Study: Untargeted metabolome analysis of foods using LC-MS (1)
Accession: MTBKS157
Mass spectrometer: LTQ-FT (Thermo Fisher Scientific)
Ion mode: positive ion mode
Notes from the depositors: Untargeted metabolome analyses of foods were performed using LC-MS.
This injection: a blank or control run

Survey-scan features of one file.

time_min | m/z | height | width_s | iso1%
100.15 | 613.838 | 1.0e4 | 11 | -
100.15 | 391.284 | 1.0e4 | 237 | 29
100.15 | 424.363 | 8.2e3 | 13 | 22
100.15 | 789.215 | 8.0e3 | 9 | -
100.15 | 644.592 | 7.1e3 | 93 | 22
100.20 | 614.484 | 1.6e4 | 33 | -
100.23 | 690.586 | 1.3e4 | 10 | -
100.23 | 364.269 | 6.9e3 | 304 | -
100.26 | 952.581 | 7.4e3 | 134 | -
100.29 | 690.609 | 1.3e4 | 14 | -
100.29 | 408.278 | 1.2e4 | 122 | -
100.29 | 789.265 | 9.6e3 | 15 | -
100.29 | 445.223 | 9.2e3 | 65 | -
100.29 | 584.474 | 6.9e3 | 42 | -
100.32 | 570.458 | 2.1e4 | 32 | 31
100.32 | 297.242 | 8.6e3 | 8 | 26
100.32 | 378.249 | 7.6e3 | 77 | -
100.32 | 283.263 | 7.2e3 | 7 | -
100.35 | 630.174 | 1.7e4 | 12 | 41
100.35 | 458.278 | 1.3e4 | 41 | -
100.35 | 690.598 | 1.3e4 | 17 | -
100.35 | 789.243 | 1.0e4 | 15 | -
100.35 | 552.479 | 9.1e3 | 12 | -
100.35 | 424.987 | 7.5e3 | 7 | -
100.35 | 394.630 | 7.1e3 | 24 | -
100.37 | 595.137 | 8.2e3 | 15 | 45
100.43 | 526.432 | 2.5e4 | 26 | 30
100.43 | 864.527 | 7.5e3 | 101 | -
100.43 | 552.471 | 6.9e3 | 25 | -
100.43 | 249.206 | 6.9e3 | 32 | -
100.46 | 613.874 | 1.2e4 | 20 | -
100.46 | 552.487 | 6.9e3 | 22 | -
100.49 | 613.853 | 1.1e4 | 13 | -
100.49 | 454.283 | 9.8e3 | 70 | -
100.49 | 431.243 | 9.0e3 | 732 | -
100.49 | 422.293 | 8.6e3 | 98 | -
100.51 | 440.268 | 1.8e4 | 123 | -
100.51 | 789.231 | 9.1e3 | 15 | -
100.57 | 482.405 | 1.7e4 | 25 | -
100.57 | 297.242 | 9.7e3 | 10 | -
100.59 | 690.566 | 1.3e4 | 15 | -
100.59 | 519.210 | 1.1e4 | 299 | -
100.59 | 959.671 | 9.1e3 | 299 | -
100.59 | 552.459 | 8.8e3 | 14 | -
100.59 | 283.263 | 8.7e3 | 18 | -
100.62 | 690.546 | 1.1e4 | 15 | -
100.62 | 613.824 | 1.0e4 | 8 | -
100.62 | 674.464 | 9.7e3 | 10 | 45
100.62 | 516.970 | 9.4e3 | 299 | -
100.62 | 1120.603 | 9.2e3 | 297 | -
100.62 | 472.257 | 8.4e3 | 98 | -
100.65 | 422.257 | 7.3e3 | 10 | -
100.73 | 283.263 | 8.4e3 | 23 | -
100.73 | 613.831 | 7.6e3 | 15 | -
100.73 | 667.607 | 7.0e3 | 28 | -
100.76 | 438.379 | 1.0e4 | 36 | -
100.76 | 789.227 | 8.6e3 | 15 | -
100.76 | 552.462 | 7.4e3 | 16 | -
100.81 | 613.839 | 1.4e4 | 23 | -
100.81 | 690.558 | 1.3e4 | 10 | -
100.81 | 552.451 | 8.4e3 | 8 | -
100.81 | 424.969 | 7.6e3 | 31 | -
100.81 | 394.612 | 7.1e3 | 10 | -
100.84 | 301.274 | 7.8e3 | 15 | 28
100.89 | 789.217 | 9.0e3 | 6 | -
100.95 | 391.284 | 8.9e3 | 123 | 29
100.98 | 690.599 | 1.1e4 | 18 | -
100.98 | 613.872 | 9.9e3 | 10 | -
101.00 | 336.326 | 8.2e3 | 20 | -
101.03 | 654.333 | 1.7e4 | 11 | 28
101.03 | 637.306 | 1.4e4 | 11 | 33
101.03 | 690.585 | 1.3e4 | 6 | -
101.03 | 613.854 | 1.1e4 | 23 | -
101.06 | 1127.631 | 7.8e3 | 297 | -
101.06 | 644.591 | 7.6e3 | 26 | -
101.14 | 458.278 | 1.1e4 | 87 | -
101.14 | 789.201 | 1.0e4 | 13 | -
101.14 | 552.450 | 7.9e3 | 13 | -
101.14 | 394.609 | 7.2e3 | 20 | -
101.20 | 280.263 | 1.2e5 | 13 | 11
101.20 | 592.549 | 2.7e4 | 13 | 34
101.20 | 667.607 | 8.1e3 | 28 | -
101.20 | 445.223 | 7.8e3 | 41 | -
101.31 | 526.432 | 1.2e4 | 20 | 32
101.31 | 613.864 | 7.9e3 | 7 | -
101.31 | 690.597 | 7.5e3 | 10 | -
101.39 | 690.567 | 1.1e4 | 29 | -
101.39 | 249.206 | 7.0e3 | 13 | -
101.44 | 613.845 | 1.1e4 | 29 | -
101.47 | 644.591 | 8.3e3 | 26 | -
101.49 | 780.192 | 7.7e3 | 13 | 71
101.55 | 690.573 | 1.1e4 | 16 | -
101.55 | 552.465 | 8.0e3 | 42 | -
101.60 | 789.240 | 9.7e3 | 11 | -
101.60 | 297.242 | 8.7e3 | 41 | -
101.60 | 249.206 | 7.1e3 | 28 | -
101.63 | 454.283 | 7.5e3 | 215 | 29
101.66 | 552.474 | 8.4e3 | 16 | -
101.71 | 336.326 | 2.7e4 | 16 | 19
101.71 | 690.560 | 1.3e4 | 21 | -
101.71 | 552.447 | 8.7e3 | 28 | -
101.74 | 271.188 | 8.2e3 | 59 | -
101.82 | 280.264 | 7.4e3 | 17 | 27
101.85 | 780.192 | 3.1e4 | 12 | 57
101.85 | 727.144 | 7.9e3 | 9 | 50
101.87 | 794.207 | 1.7e4 | 12 | 58
101.87 | 267.268 | 8.1e3 | 12 | 23
101.90 | 789.188 | 7.3e3 | 18 | -
101.96 | 690.542 | 1.1e4 | 12 | -
101.96 | 613.818 | 9.8e3 | 7 | -
101.99 | 690.550 | 1.1e4 | 31 | -
101.99 | 552.438 | 7.1e3 | 26 | -
102.01 | 613.809 | 8.6e3 | 8 | -
102.01 | 690.531 | 8.4e3 | 12 | -
102.07 | 613.828 | 1.2e4 | 28 | -
102.10 | 789.204 | 1.0e4 | 31 | -
102.13 | 639.557 | 4.9e4 | 83 | 40
102.13 | 552.455 | 7.5e3 | 69 | -
102.15 | 951.844 | 1.7e4 | 95 | 73
102.18 | 267.268 | 8.3e3 | 24 | -
102.21 | 297.242 | 7.2e3 | 11 | -
102.21 | 610.563 | 7.2e3 | 299 | -
102.23 | 424.979 | 8.0e3 | 16 | -
102.23 | 1122.352 | 7.0e3 | 297 | -
102.23 | 458.278 | 6.9e3 | 33 | -
102.28 | 554.176 | 2.5e5 | 13 | 4
102.28 | 519.139 | 1.9e5 | 11 | 6
102.28 | 555.175 | 7.0e4 | 13 | -
102.28 | 520.138 | 4.6e4 | 13 | -
102.28 | 568.192 | 2.6e4 | 13 | 28
102.28 | 538.149 | 1.4e4 | 13 | -
102.28 | 613.835 | 1.4e4 | 25 | -
102.28 | 690.561 | 1.3e4 | 31 | -
102.28 | 789.212 | 1.0e4 | 40 | -
102.28 | 562.070 | 1.0e4 | 299 | -
102.28 | 552.454 | 8.4e3 | 14 | -
102.28 | 1381.066 | 7.0e3 | 46 | -
102.28 | 481.132 | 6.9e3 | 299 | -
102.31 | 537.150 | 6.1e4 | 13 | 7
102.31 | 964.821 | 1.4e4 | 299 | -
102.31 | 962.239 | 1.2e4 | 301 | -
102.31 | 557.172 | 1.1e4 | 13 | 37
102.31 | 967.416 | 1.1e4 | 299 | -
102.31 | 371.101 | 1.1e4 | 11 | 29
102.31 | 519.127 | 9.4e3 | 13 | -
102.31 | 1124.106 | 9.1e3 | 297 | -
102.31 | 677.020 | 8.7e3 | 299 | -
102.31 | 673.217 | 7.4e3 | 299 | -
102.31 | 394.614 | 7.1e3 | 21 | -
102.31 | 559.132 | 7.0e3 | 13 | 49
102.34 | 748.639 | 8.7e3 | 299 | -
102.34 | 675.747 | 7.9e3 | 299 | -
102.34 | 271.188 | 7.6e3 | 13 | -
102.42 | 690.577 | 1.3e4 | 15 | -
102.42 | 613.851 | 1.2e4 | 8 | -
102.42 | 552.467 | 8.6e3 | 24 | -
102.45 | 666.604 | 4.0e4 | 120 | 39
102.48 | 780.192 | 8.3e4 | 10 | 57
102.48 | 794.207 | 5.6e4 | 10 | 54
102.48 | 643.588 | 3.4e4 | 122 | 41
102.48 | 727.144 | 1.3e4 | 10 | 60
102.51 | 785.148 | 8.5e3 | 9 | 57
102.57 | 653.573 | 1.7e4 | 179 | -
102.57 | 690.550 | 1.1e4 | 10 | -
102.57 | 267.268 | 9.7e3 | 19 | 23
102.57 | 789.192 | 8.1e3 | 9 | -
102.65 | 613.816 | 9.9e3 | 7 | -
102.68 | 271.188 | 8.8e3 | 15 | -
102.71 | 352.321 | 1.8e4 | 19 | 28
102.71 | 654.576 | 7.3e3 | 74 | -
102.76 | 383.363 | 9.2e3 | 17 | 23
102.79 | 271.188 | 9.2e3 | 10 | 16
102.82 | 611.184 | 1.3e4 | 45 | -
102.82 | 690.582 | 1.1e4 | 17 | -
102.82 | 613.853 | 1.1e4 | 10 | -
102.82 | 789.231 | 8.5e3 | 21 | -
102.82 | 552.470 | 8.0e3 | 19 | -
102.85 | 624.201 | 1.3e4 | 36 | -
102.85 | 377.229 | 1.2e4 | 14 | -
102.85 | 612.182 | 8.8e3 | 46 | -
102.91 | 610.185 | 3.5e4 | 46 | -
102.97 | 718.210 | 1.5e4 | 14 | 54
102.97 | 704.194 | 1.2e4 | 14 | 58
102.97 | 613.831 | 1.1e4 | 14 | -
102.97 | 789.201 | 7.6e3 | 10 | -
103.02 | 644.592 | 7.6e3 | 79 | -
103.05 | 613.842 | 1.1e4 | 15 | -
103.08 | 690.569 | 1.2e4 | 22 | -
103.08 | 552.458 | 7.3e3 | 15 | -
103.25 | 690.557 | 1.0e4 | 16 | -
103.40 | 789.224 | 8.1e3 | 40 | -
103.40 | 552.467 | 7.0e3 | 49 | -
103.43 | 267.268 | 1.1e4 | 26 | 24
103.43 | 422.293 | 7.4e3 | 74 | -
103.56 | 690.568 | 1.1e4 | 15 | -
103.56 | 267.268 | 1.0e4 | 11 | -
103.56 | 613.842 | 1.0e4 | 11 | -
103.67 | 690.560 | 1.0e4 | 15 | -
103.67 | 613.834 | 9.8e3 | 15 | -
103.67 | 789.207 | 7.1e3 | 13 | -
103.70 | 271.188 | 1.1e4 | 56 | -
103.72 | 667.608 | 8.6e3 | 60 | -
103.84 | 613.860 | 8.9e3 | 12 | -
103.89 | 613.875 | 9.0e3 | 8 | -
103.92 | 613.868 | 1.0e4 | 12 | -
103.92 | 789.256 | 8.0e3 | 8 | -
103.97 | 394.612 | 7.3e3 | 12 | -
104.00 | 690.561 | 1.2e4 | 19 | -
104.00 | 613.838 | 1.1e4 | 10 | -
104.00 | 552.455 | 7.5e3 | 15 | -
104.03 | 789.205 | 8.1e3 | 19 | -
104.14 | 690.592 | 7.9e3 | 12 | -
104.17 | 868.227 | 2.4e4 | 12 | 67
104.17 | 854.212 | 1.4e4 | 14 | 69
104.20 | 271.188 | 1.2e4 | 27 | -
104.20 | 613.864 | 7.2e3 | 14 | -
104.29 | 690.570 | 9.9e3 | 17 | -
104.29 | 613.844 | 9.3e3 | 19 | -
104.40 | 690.556 | 7.1e3 | 10 | -
104.43 | 789.230 | 7.8e3 | 26 | -
104.46 | 613.855 | 9.8e3 | 29 | -
104.46 | 271.188 | 9.8e3 | 14 | -
104.48 | 690.586 | 1.1e4 | 41 | -
104.54 | 256.263 | 1.8e4 | 9 | -
104.60 | 568.549 | 9.3e3 | 16 | 28
104.63 | 271.188 | 1.0e4 | 17 | -
104.75 | 690.572 | 1.1e4 | 14 | -
104.75 | 789.228 | 8.0e3 | 14 | -
104.80 | 631.190 | 8.6e3 | 7 | -
104.83 | 868.227 | 5.7e4 | 12 | 63
104.83 | 854.212 | 3.4e4 | 14 | 61
104.89 | 613.864 | 1.2e4 | 16 | -
104.92 | 690.600 | 1.2e4 | 30 | -
104.95 | 628.194 | 4.8e5 | 10 | 42
104.95 | 282.279 | 3.9e5 | 9 | 11
104.95 | 642.210 | 2.5e5 | 10 | 39
104.95 | 594.565 | 5.7e4 | 10 | 33
104.95 | 593.159 | 1.9e4 | 14 | 28
104.95 | 611.169 | 1.2e4 | 12 | 24
104.95 | 613.878 | 1.1e4 | 16 | -
104.95 | 633.151 | 1.1e4 | 9 | -
104.98 | 690.566 | 1.2e4 | 9 | -
104.98 | 552.462 | 8.2e3 | 23 | -
105.01 | 424.976 | 7.1e3 | 6 | -
105.12 | 325.937 | 1.8e4 | 9 | -
105.12 | 787.668 | 1.1e4 | 7 | 51
105.12 | 281.913 | 8.5e3 | 9 | 9
105.12 | 327.933 | 7.0e3 | 10 | -
105.15 | 338.341 | 1.2e4 | 7 | 23
105.15 | 512.272 | 1.2e4 | 7 | -
105.15 | 391.284 | 1.1e4 | 9 | 21
105.15 | 566.192 | 9.9e3 | 9 | -
105.15 | 354.318 | 9.0e3 | 10 | 18
105.15 | 282.279 | 7.6e3 | 14 | -
105.15 | 789.227 | 7.4e3 | 9 | -
105.18 | 438.217 | 1.9e4 | 7 | 15
105.18 | 452.269 | 1.3e4 | 8 | 25
105.18 | 843.092 | 1.2e4 | 25 | -
105.18 | 613.863 | 1.1e4 | 14 | -
105.18 | 964.821 | 1.0e4 | 23 | -
105.18 | 284.911 | 9.8e3 | 13 | -
105.18 | 562.950 | 9.8e3 | 25 | -
105.18 | 614.739 | 9.7e3 | 25 | -
105.18 | 962.239 | 9.6e3 | 23 | -
105.18 | 517.714 | 9.3e3 | 25 | -
105.18 | 471.246 | 9.0e3 | 7 | -
105.18 | 750.201 | 8.6e3 | 23 | -
105.18 | 516.970 | 8.6e3 | 25 | -
105.18 | 967.418 | 8.3e3 | 23 | -
105.18 | 552.482 | 8.0e3 | 28 | -
105.18 | 224.012 | 7.8e3 | 7 | -
105.18 | 519.210 | 7.6e3 | 23 | 33
105.18 | 959.669 | 7.5e3 | 23 | -
105.18 | 494.811 | 7.5e3 | 16 | -
105.18 | 562.070 | 7.5e3 | 25 | -
105.18 | 560.318 | 7.4e3 | 23 | -
105.18 | 182.984 | 7.3e3 | 5 | -
105.18 | 747.083 | 7.2e3 | 23 | -
105.18 | 424.983 | 7.0e3 | 12 | -
105.18 | 466.248 | 7.0e3 | 7 | -
105.21 | 182.985 | 1.0e4 | 7 | -
105.21 | 612.643 | 8.9e3 | 25 | -
105.24 | 690.591 | 1.2e4 | 12 | -
105.24 | 324.207 | 1.1e4 | 25 | 26
105.24 | 789.243 | 9.1e3 | 12 | -
105.24 | 1120.602 | 7.6e3 | 25 | -
105.26 | 303.883 | 9.3e3 | 9 | -
105.26 | 613.855 | 9.3e3 | 8 | -
